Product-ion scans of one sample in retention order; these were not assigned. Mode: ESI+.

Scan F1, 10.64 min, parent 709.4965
 mass/charge       RA [%]
-------------------------
     365.138            5
     366.141            1
     641.513            4
     642.515            2
     705.799            1
     706.151           83
     706.485          100
     706.669            1
     706.820           69
     707.154           32
     707.490           12
     707.821            5

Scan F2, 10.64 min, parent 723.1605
 mass/charge       RA [%]
-------------------------
      87.044           69
     200.121           30
     258.169           15
     267.186           11
     285.858           12
     324.855           11
     337.104           32
     344.234           15
     682.157           13
     685.437          100
     686.434           40
     706.155           32
     706.474           13
     707.454           11
     710.149           15
     719.607           14
     719.992           14
     720.609           16
     721.509           28
     721.565           19
     721.622           34

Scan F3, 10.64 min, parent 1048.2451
 mass/charge       RA [%]
-------------------------
      87.045            2
      99.077            1
     175.130            1
     226.951            1
     313.201            1
     389.246            1
     503.318            2
     505.331            2
     506.338            1
     563.372            1
     621.415            1
     622.426            1
     679.450            3
     737.505            3
     738.505            1
     795.546            2
     853.608            1
     854.598            2
     911.618            3
     969.657            2
    1024.216            1
    1027.691            1
    1044.229            1
    1045.246           10
    1045.748           10
    1046.252            8
    1046.709            6
    1048.231          100

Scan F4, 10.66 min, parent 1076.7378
 mass/charge       RA [%]
-------------------------
      87.045           13
      99.043            5
     200.123            6
     247.034            5
     306.685            5
     390.239            5
     392.770            5
     597.022            5
     705.977            5
     806.544            5
     906.572            5
     979.008            4
    1035.557            4
    1047.730           13
    1048.222           10
    1048.735           13
    1053.226            8
    1053.734            9
    1059.127            5
    1073.244           24
    1073.320            5
    1073.764           20
    1074.163            5
    1074.249           10
    1074.610            5
    1074.737           20
    1075.048            5
    1076.730          100

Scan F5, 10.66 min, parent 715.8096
 mass/charge       RA [%]
-------------------------
      81.031           18
      87.043           31
      90.975           16
     117.090           16
     186.123           17
     189.017           12
     227.811           14
     233.168           16
     247.163           25
     257.159           16
     257.842           14
     280.987           11
     295.860           17
     337.116           18
     457.310           14
     475.296           12
     505.337           22
     581.380           15
     640.422           12
     655.453           12
     670.953           15
     712.472           20
     713.107           19
     713.453           18
     713.820           12
     713.981           24
     714.161           42
     715.817          100

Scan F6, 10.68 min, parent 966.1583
 mass/charge       RA [%]
-------------------------
     108.088            5
     117.097            6
     157.128           10
     226.947            7
     268.081            5
     352.902            5
     360.764            6
     444.951            5
     643.499            5
     691.808            6
     706.498            8
     706.841            6
     728.491            6
     766.783            6
     783.018            6
     801.067            6
     917.368            5
     918.610            6
     922.144            5
     922.604            5
     943.187            9
     943.662           11
     961.660           17
     963.172           13
     963.695           26
     964.206           14
     964.650            5
     966.168          100

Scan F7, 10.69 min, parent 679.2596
 mass/charge       RA [%]
-------------------------
     117.094            2
     158.971            2
     173.135            3
     215.146            3
     243.101            3
     247.827            3
     337.067            3
     337.105           49
     338.110           11
     365.072            4
     365.136          100
     366.143           16
     367.139            4
     439.203            4
     524.780            3
     551.341            4
     552.332            4
     612.982            3
     631.411            4
     634.994            2
     659.882            3
     663.458            7
     675.456            3
     675.495            2
     675.941            5
     676.268            2
     677.414           42
     677.616            4

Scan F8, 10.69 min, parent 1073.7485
 mass/charge       RA [%]
-------------------------
      81.024           16
      87.044           29
     140.077           13
     203.131           36
     226.118           13
     233.175           15
     252.981           13
     261.164           18
     341.197           33
     355.246           16
     445.279           16
     823.035           20
     823.527           18
     909.606           19
     916.206           16
     984.698           15
     997.657           17
    1018.669           14
    1023.567           16
    1030.214           16
    1051.474           13
    1052.721           21
    1053.205           21
    1053.278           19
    1067.885           14
    1070.724           18
    1071.277           30
    1073.763          100

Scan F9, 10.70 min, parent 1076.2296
 mass/charge       RA [%]
-------------------------
      87.044            6
     145.092            5
     200.123            4
     203.131            2
     359.203            2
     360.251            2
     371.254            2
     476.292            2
     655.427            3
     706.157            3
     763.504            2
     989.717            3
     990.173            3
    1024.205            2
    1030.738            3
    1048.216            5
    1048.289            3
    1052.708            4
    1053.112            3
    1053.227            6
    1053.720            4
    1054.231            3
    1071.778            3
    1073.272           13
    1073.754           14
    1073.855            3
    1074.251           15
    1076.235          100

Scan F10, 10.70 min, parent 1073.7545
 mass/charge       RA [%]
-------------------------
      87.046           50
      99.080           13
     101.096           13
     115.074           17
     117.096           12
     145.088           15
     205.079           13
     212.145           13
     241.105           13
     292.221           14
     328.964           17
     369.220           12
     377.252           15
     573.401           18
     626.870           21
     707.437           17
     737.552           12
     827.599           14
     881.563           15
     947.073           13
     970.712           13
    1024.231           16
    1048.233           22
    1052.925           17
    1053.235           26
    1053.728           23
    1070.237           17
    1073.760          100

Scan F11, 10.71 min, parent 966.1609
 mass/charge       RA [%]
-------------------------
      90.974            8
     101.031            9
     101.073           18
     313.225            9
     316.841            8
     353.247           11
     478.087           11
     560.508            9
     644.766            9
     663.455            9
     716.954            8
     777.525            9
     900.001            8
     921.609           12
     930.606           13
     931.659           17
     942.090           12
     943.154           15
     943.208           10
     961.594           12
     962.676            8
     963.181           11
     963.651           18
     963.699           22
     963.926           11
     963.996           13
     964.175           16
     966.163          100

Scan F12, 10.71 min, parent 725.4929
 mass/charge       RA [%]
-------------------------
      81.032            3
      87.043            8
      99.081            5
     117.092            6
     175.134            2
     200.127            3
     203.127            2
     229.142            5
     255.154            2
     273.184            2
     685.439           16
     686.439            7
     706.148            8
     706.489            5
     706.824            5
     707.164            2
     722.189            3
     723.164           16
     723.501           16
     723.736            2
     723.829           11
     725.491          100

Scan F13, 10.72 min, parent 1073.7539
 mass/charge       RA [%]
-------------------------
      81.030           26
      87.045           19
     127.038           12
     157.106           11
     200.121           17
     203.128           26
     235.173           13
     330.977           12
     341.194           12
     393.741           12
     399.240           12
     417.256           14
     475.330           12
     531.317           12
     561.366           12
     603.424           11
     649.392           12
    1031.194           14
    1052.736           11
    1053.242           11
    1053.739           15
    1054.247           14
    1054.708           17
    1070.766           19
    1071.269           13
    1071.303           16
    1071.776           13
    1073.746          100

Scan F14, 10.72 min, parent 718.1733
 mass/charge       RA [%]
-------------------------
      81.032           17
      87.045           27
     101.096           15
     115.077           31
     117.091           40
     157.106           13
     175.135           18
     200.122           23
     203.123           15
     215.157           17
     229.138           16
     233.177           18
     255.151           25
     283.268           31
     331.216           14
     365.143           13
     409.161           13
     409.270           14
     447.296           18
     466.292           18
     466.835           14
     531.302           14
     583.389           14
     652.971           14
     715.484           82
     715.822          100
     716.153           89
     716.484           36

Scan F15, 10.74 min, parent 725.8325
 mass/charge       RA [%]
-------------------------
      87.044            7
      99.079            2
     117.090            5
     175.134            2
     186.127            3
     233.172            3
     244.171            2
     267.177            2
     273.186            2
     305.871            4
     363.918            2
     496.333            2
     496.832            2
     685.435           11
     686.440            6
     687.461            2
     706.149            6
     706.484            4
     706.819            3
     709.808            2
     718.155            2
     723.165            9
     723.504            9
     723.839           13
     724.005            2
     724.188            9
     724.242            2
     725.833          100

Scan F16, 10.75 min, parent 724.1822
 mass/charge       RA [%]
-------------------------
      81.031           36
      87.044           93
     101.095           34
     117.091           54
     200.120           37
     203.129           23
     233.178           34
     267.186           28
     389.249           37
     438.799           27
     447.288           47
     467.309           34
     525.352           24
     621.425           33
     679.450           45
     685.440          100
     686.442           60
     706.147           30
     706.487           30
     718.849           24
     720.464           26
     721.493           48
     722.166           23
     722.604           26
     724.192           67

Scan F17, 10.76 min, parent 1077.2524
 mass/charge       RA [%]
-------------------------
      81.032            5
      87.042           11
     113.064            5
     159.136            6
     203.127            4
     242.295            4
     447.293            5
     457.309            4
     475.287            4
     563.387            4
     793.519            5
     815.688            4
     917.470            3
     921.586            3
    1047.721            4
    1052.710            7
    1053.222            6
    1053.725            6
    1054.222            4
    1073.240           12
    1073.338            5
    1073.660            4
    1073.744           28
    1074.255           19
    1074.755           15
    1075.271           11
    1075.730           98
    1077.246          100

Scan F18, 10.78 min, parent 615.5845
 mass/charge       RA [%]
-------------------------
      81.034            3
      99.080            8
     107.088            5
     109.103            3
     215.161            4
     242.932            3
     257.080            6
     299.148            5
     338.115            4
     366.137            4
     383.975            5
     446.900            4
     530.891            4
     573.356            9
     574.367            4
     592.745            4
     594.443            5
     597.463            4
     599.032            4
     612.390           12
     612.430           10
     612.481            3
     612.659            4
     612.897            4
     613.081            4
     613.431           11
     613.550            7
     615.583          100

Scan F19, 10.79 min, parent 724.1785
 mass/charge       RA [%]
-------------------------
      87.044           44
      99.078           22
     117.092           45
     175.134           33
     233.172           28
     258.169           19
     267.178           22
     273.183           23
     286.859           22
     305.874           26
     325.219           33
     387.235           21
     389.246           21
     438.293           24
     447.294           23
     467.304           21
     505.333           23
     525.355           23
     621.431           23
     679.461           42
     685.432           77
     718.169           23
     718.506           23
     721.628           28
     724.176          100

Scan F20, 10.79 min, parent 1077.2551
 mass/charge       RA [%]
-------------------------
      87.043            3
     446.372            2
     447.279            3
     563.374            2
     622.431            2
     679.458            3
     680.455            2
     726.517            3
     737.514            4
     795.557            2
     854.597            2
     860.366            2
     939.623            2
     969.712            2
    1015.425            2
    1052.714            4
    1053.218            6
    1053.735            2
    1055.615            2
    1073.250            8
    1073.747            5
    1074.270           10
    1074.772           13
    1074.954            3
    1075.272            9
    1075.595            2
    1075.734           54
    1077.246          100

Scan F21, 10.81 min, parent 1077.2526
 mass/charge       RA [%]
-------------------------
      87.046            2
     200.173            2
     203.122            2
     389.257            3
     487.344            2
     498.905            2
     543.881            2
     621.422            3
     681.474            3
     737.514            2
     795.551            2
     911.605            2
    1048.219            3
    1052.708            2
    1053.237            2
    1053.746            2
    1058.772            2
    1069.177            2
    1073.267            5
    1073.751           12
    1074.274            9
    1074.791            7
    1074.951            2
    1075.174            2
    1075.270            6
    1075.568            2
    1075.736           26
    1077.253          100

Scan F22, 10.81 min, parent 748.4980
 mass/charge       RA [%]
-------------------------
     304.193            6
     336.937            6
     337.102            9
     349.275            6
     353.303            8
     365.139           13
     437.328            6
     659.998            8
     661.462            9
     670.492            8
     677.602            8
     702.483            8
     707.513            6
     725.135           14
     725.499          100
     725.829           62
     725.892           14
     726.170           45
     726.503           18
     731.172            7
     744.834           18
     745.175           16
     745.413           14
     745.528           12
     745.613           21
     745.849           12
     746.598           12
     748.491           22

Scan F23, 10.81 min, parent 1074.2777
 mass/charge       RA [%]
-------------------------
      87.045           28
     154.157            9
     157.123           17
     186.137           14
     229.147           10
     261.166            9
     389.264           10
     399.233           10
     429.288           11
     505.334           10
     621.433           10
     679.453           30
     705.148           10
     725.471           10
     738.510           16
     764.049           13
     853.585           14
     854.594           11
     909.614           11
     911.638           13
     912.604           12
     969.672           12
     994.580           11
    1033.242           10
    1053.234           14
    1071.795           13
    1072.297           13
    1074.264          100

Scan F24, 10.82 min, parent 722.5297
 mass/charge       RA [%]
-------------------------
      87.044           47
      99.081           74
     117.091           85
     175.136           35
     215.145           49
     247.833           66
     273.186           55
     302.713           39
     306.208           41
     325.216           40
     337.106           35
     364.251           38
     380.250           41
     389.255           72
     409.270           56
     438.288           37
     438.789           39
     447.295           63
     467.310           74
     496.334           41
     505.332           76
     554.884           36
     563.383           79
     621.418           72
     679.460          100
     685.444           80
     718.505           35

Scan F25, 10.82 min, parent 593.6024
 mass/charge       RA [%]
-------------------------
      90.969            3
     142.937            4
     180.998            5
     234.999            4
     309.278            4
     309.335            3
     310.312          100
     311.313           10
     312.322            4
     327.334           20
     328.361            3
     337.290            5
     339.126            4
     365.142            4
     365.988            4
     387.915            3
     428.959            3
     456.083            4
     477.013            4
     477.377            4
     547.994            4
     548.237            4
     590.009            4
     590.371            6
     590.411           12
     590.736            8
     591.392           10
     593.602           55

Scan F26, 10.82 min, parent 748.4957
 mass/charge       RA [%]
-------------------------
     124.086            7
     356.921            7
     463.349            7
     608.676           10
     615.584           14
     678.593            7
     687.846            7
     720.670            8
     725.150           33
     725.502           95
     725.594            9
     725.837          100
     725.914            7
     726.173           59
     726.419           15
     726.508           24
     726.840           13
     727.182           12
     744.174            9
     744.510           18
     744.831           37
     745.177            9
     745.427            7
     745.485            9
     745.552           12
     745.623           13
     746.524           10
     746.573           12

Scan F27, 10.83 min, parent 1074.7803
 mass/charge       RA [%]
-------------------------
      87.045           60
     101.097           13
     157.119           20
     175.140           23
     203.129           18
     247.826           18
     322.822           16
     358.273           15
     390.260           17
     621.429           46
     622.416           15
     625.357           16
     640.878           14
     679.458           35
     737.503           38
     796.555           14
     841.253           17
     853.593           22
     879.076           15
     911.630           48
     961.170           17
    1028.686           13
    1044.899           15
    1053.751           15
    1071.697           22
    1071.776           20
    1073.250           33
    1074.775          100

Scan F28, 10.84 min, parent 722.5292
 mass/charge       RA [%]
-------------------------
      81.030           28
      87.044           31
      99.081           28
     117.091          100
     186.127           37
     267.181           33
     302.208           37
     363.915           32
     371.255           27
     380.249           28
     383.263           32
     389.253           46
     409.273           33
     438.289           59
     438.792           28
     447.295           66
     467.313           31
     496.339           30
     505.334           44
     525.354           51
     554.373           45
     561.360           28
     563.373           51
     621.424           39
     679.456           40
     680.469           28
     685.445           33
     718.170           38

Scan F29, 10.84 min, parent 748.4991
 mass/charge       RA [%]
-------------------------
     200.122            6
     229.150            6
     463.356            7
     614.745            5
     615.572            7
     681.582            6
     697.538            7
     724.814           11
     725.054            9
     725.157           13
     725.499           49
     725.566            5
     725.835          100
     725.977            7
     726.172           29
     726.510           31
     726.837           10
     744.503           18
     744.844           24
     744.939            6
     745.181           15
     745.449            8
     745.495            7
     745.605           10
     745.835            6
     746.530            5
     746.856            5
     748.492           14

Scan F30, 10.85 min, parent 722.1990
 mass/charge       RA [%]
-------------------------
      87.044           57
      99.080           44
     115.075           42
     117.091           64
     175.133           66
     186.127           46
     247.832           58
     267.181           51
     273.187           43
     286.861           54
     305.873           84
     313.200           42
     325.222           62
     331.222           51
     389.254           79
     409.268          100
     438.290           55
     447.293           94
     467.311           68
     496.334           77
     496.830           45
     505.334           73
     554.378           59
     563.378           44
     621.418           64
     679.462           80
     685.433           65
     719.499           45

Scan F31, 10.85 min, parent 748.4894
 mass/charge       RA [%]
-------------------------
     117.074            5
     214.007            6
     226.954            5
     319.058            6
     338.106            5
     363.213            5
     415.961            5
     615.525            9
     701.478            8
     724.827            6
     725.181            9
     725.502           80
     725.770           10
     725.837          100
     726.171           41
     726.510           34
     726.832           10
     727.496            6
     744.165            7
     744.498           31
     744.836           34
     745.060            5
     745.169           20
     745.465            7
     745.508           20
     745.564            6
     745.836           12
     746.197            6

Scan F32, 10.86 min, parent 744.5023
 mass/charge       RA [%]
-------------------------
      87.041           20
     200.120           16
     233.169            9
     247.161            8
     258.166            9
     267.179            8
     287.186            7
     309.278           14
     322.960            7
     355.262            7
     481.822            8
     651.611            8
     672.645            7
     719.360            8
     725.495           61
     725.835          100
     726.170           21
     726.841           12
     729.170           10
     740.608           19
     741.168            9
     741.274            8
     741.439           10
     742.134            8
     742.504           14
     742.556            8
     742.854           20
     744.499           99

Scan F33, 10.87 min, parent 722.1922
 mass/charge       RA [%]
-------------------------
      81.031           45
      87.044           41
      99.081           57
     117.092           63
     157.123           39
     175.132           58
     186.126           62
     233.177           60
     247.829           40
     267.177           43
     273.187           41
     305.874           46
     306.206           40
     325.219           52
     351.226           42
     389.252           60
     438.291          100
     438.795           76
     447.295           68
     467.303           41
     496.333           55
     496.835           49
     505.335           48
     525.355           46
     525.850           45
     563.379           66
     621.423           61
     679.461           60

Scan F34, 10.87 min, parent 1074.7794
 mass/charge       RA [%]
-------------------------
      82.877           14
      87.042           23
      99.086           18
     117.092           20
     233.179           22
     273.194           15
     291.135           14
     366.998           15
     466.313           18
     487.351           15
     531.348           15
     617.074           15
     679.458           44
     680.465           18
     726.172           16
     737.507           31
     795.534           30
     851.581           18
     853.583           21
     911.613           17
     912.619           15
     918.630           16
     969.664           16
     970.656           15
    1010.540           20
    1027.702           19
    1071.258           15
    1074.781          100

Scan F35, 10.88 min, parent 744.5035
 mass/charge       RA [%]
-------------------------
      87.046            7
     115.074            6
     229.144            5
     266.838            5
     337.104            5
     353.896            6
     388.244            5
     443.212            5
     604.952            5
     725.498           48
     725.831           44
     725.904            5
     726.169           36
     726.509           20
     727.164            5
     740.606            5
     740.848            5
     741.034            5
     741.186            7
     741.487            6
     741.611            7
     742.518           27
     742.846           18
     744.500          100

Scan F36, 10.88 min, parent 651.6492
 mass/charge       RA [%]
-------------------------
      90.981            1
     162.903            2
     164.923            1
     215.143            1
     233.179            2
     266.283            2
     284.296            2
     309.124            1
     336.256            1
     337.104          100
     338.111           23
     339.119            2
     429.812            2
     447.807            2
     496.836            2
     505.343            2
     507.998            1
     563.361            1
     621.419            2
     643.129            3
     648.441            9
     648.783            1
     649.065            2
     649.106            2
     649.224            2
     649.344            2
     649.437            4
     649.534            3

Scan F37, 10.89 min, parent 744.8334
 mass/charge       RA [%]
-------------------------
      87.044           22
     229.147            8
     316.713            8
     337.109            8
     345.234            5
     365.134            6
     425.308            6
     579.647            5
     725.500           98
     725.762            7
     725.838           84
     726.169           52
     726.502           28
     730.350            6
     741.394            5
     741.491            7
     741.597            7
     742.115            6
     742.201            5
     742.509           26
     742.569            5
     742.690            7
     742.848           36
     743.173           25
     744.833          100

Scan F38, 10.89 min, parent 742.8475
 mass/charge       RA [%]
-------------------------
      81.032           29
      87.045           59
     175.133           18
     200.127           47
     255.158           37
     317.208           24
     327.228           19
     337.098           25
     345.201           16
     429.290           15
     465.356           15
     591.385           16
     604.380           15
     708.376           16
     725.495           59
     725.830           38
     725.882           23
     726.178           22
     739.017           34
     739.461           32
     739.510           20
     739.604           62
     739.822           19
     740.510           45
     740.614           16
     740.859           23
     740.919           21
     742.845          100

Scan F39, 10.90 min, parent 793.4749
 mass/charge       RA [%]
-------------------------
     117.090           37
     131.034           39
     226.954           51
     242.286           32
     353.050           31
     405.949           33
     422.242           28
     525.282           28
     580.379           25
     584.402           27
     616.014           31
     632.410           25
     705.435           30
     725.508           48
     725.826          100
     726.185           41
     726.424           36
     726.495           37
     747.492           51
     749.178           26
     767.317           29
     768.535           27
     771.847           29
     789.539           35
     790.537           53
     790.578           32
     791.511           54
     791.740           38

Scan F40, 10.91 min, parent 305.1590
 mass/charge       RA [%]
-------------------------
      91.056           11
     113.058            4
     145.122            4
     158.967            3
     170.968            4
     204.159            3
     222.986            3
     238.076            4
     238.908            6
     253.122            8
     258.200            3
     264.118            3
     298.904            4
     303.141           13
     305.157          100

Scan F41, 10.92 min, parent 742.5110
 mass/charge       RA [%]
-------------------------
      81.031           18
      87.043           41
      99.081           17
     117.091           12
     170.092           10
     203.126           11
     229.150           13
     233.174           14
     261.162           11
     317.204           29
     371.242           11
     425.213           16
     452.290           12
     679.459           12
     725.499           28
     725.844           34
     726.164           18
     739.505           20
     739.607           21
     740.809           17
     740.879           15
     742.510          100

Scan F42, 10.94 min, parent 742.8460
 mass/charge       RA [%]
-------------------------
      81.031           12
      87.044           33
      99.078           10
     117.091           12
     157.122           12
     200.125           12
     203.128           11
     226.955            9
     229.142           16
     317.212            9
     725.492           33
     725.825           23
     726.167           13
     729.160           10
     738.853            8
     739.016           15
     739.599           13
     740.498            8
     740.604            9
     741.196           12
     742.844          100

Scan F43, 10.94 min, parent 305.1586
 mass/charge       RA [%]
-------------------------
      89.024            4
      90.978            4
      91.055            4
     170.985            4
     212.239            6
     216.888            3
     218.917            4
     235.979            3
     236.988            3
     258.114            3
     303.095            4
     303.141            7
     303.173            3
     305.157          100

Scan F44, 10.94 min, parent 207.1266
 mass/charge       RA [%]
-------------------------
      83.065            5
     107.061            3
     124.089           15
     144.995            3
     148.087           27
     149.124            3
     164.007            3
     164.961            3
     165.114           46
     166.103            7
     207.124          100

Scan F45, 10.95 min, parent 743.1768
 mass/charge       RA [%]
-------------------------
      81.033           38
      87.044           93
     117.094           28
     139.072           24
     200.126           38
     203.128           28
     229.144           46
     317.206           21
     425.216           24
     654.426           22
     679.466           19
     713.478           23
     725.489          100
     725.837           60
     726.178           52
     728.838           21
     739.530           27
     739.594           29
     740.536           24
     740.845           69
     741.454           25
     741.516           24
     743.171           69

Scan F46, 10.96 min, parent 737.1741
 mass/charge       RA [%]
-------------------------
      87.044           18
     157.124           12
     203.129            9
     215.182            8
     229.145            8
     257.166            8
     313.204           10
     338.105           13
     340.314            8
     387.237           16
     472.323            8
     496.323            8
     631.401           11
     647.567            9
     677.456            9
     689.427           10
     713.466            8
     714.749            8
     733.504           17
     733.858           10
     734.003           11
     734.484           13
     734.716           11
     734.827           58
     734.970           10
     735.163           45
     735.450          100
     735.492           77

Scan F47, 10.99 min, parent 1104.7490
 mass/charge       RA [%]
-------------------------
      87.042            8
      97.067            5
     204.130            8
     226.953           11
     229.143            6
     398.955            7
     432.794            7
     532.790            6
     582.941            6
     662.430            6
     726.149            5
     783.501            7
     788.623            6
     810.870            6
     829.454            6
     861.590            6
     876.031            8
     922.645            6
     940.628            6
    1005.087            6
    1081.676            6
    1081.750            8
    1082.745            5
    1100.306            6
    1100.795            7
    1102.272           19
    1102.781           22
    1104.747          100

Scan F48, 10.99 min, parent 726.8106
 mass/charge       RA [%]
-------------------------
      81.031           28
      87.045           23
     117.091           24
     157.124           24
     244.163           24
     267.182           24
     305.874           29
     306.202           21
     325.223           41
     380.249           34
     402.939           22
     409.261           23
     438.289           24
     466.296           25
     467.312           39
     496.333           21
     505.336           20
     525.350           23
     563.373           25
     583.393           22
     621.419           26
     679.462           40
     685.451           22
     723.845           58
     724.181          100
     724.512           94
     724.829           34
     725.150           64

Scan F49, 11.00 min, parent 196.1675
 mass/charge       RA [%]
-------------------------
      85.066            3
      95.088            3
      99.077            5
     136.035            4
     154.164            6
     155.144           18
     196.171          100

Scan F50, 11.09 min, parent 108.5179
 mass/charge       RA [%]
-------------------------
      77.002           25
      77.999           14
      86.006           28
      87.006          100
      90.902            8
      90.948           42
      95.014           14
      96.007           61
      96.060            7
      97.012            8
      98.016           33
     103.950           10
     104.012            7
     105.020           54

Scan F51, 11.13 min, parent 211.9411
 mass/charge       RA [%]
-------------------------
      75.872            9
      84.959            8
      98.980            5
     105.035           10
     125.986            9
     143.998           22
     147.944            8
     149.062           11
     150.065            8
     162.898            5
     166.004            5
     167.007            5
     170.915           40
     171.926            5
     172.918            5
     175.925           10
     180.906            6
     181.969            6
     186.955            5
     187.950            5
     188.925           49
     189.999            5
     191.926            5
     193.930           32
     194.927            6
     205.935            9
     206.932            7
     211.940          100

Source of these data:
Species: Homo sapiens
MS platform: maXis
Study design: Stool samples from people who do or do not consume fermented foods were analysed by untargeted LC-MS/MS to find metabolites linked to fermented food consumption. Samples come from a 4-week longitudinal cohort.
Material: feces
Project: Danone fermentation study
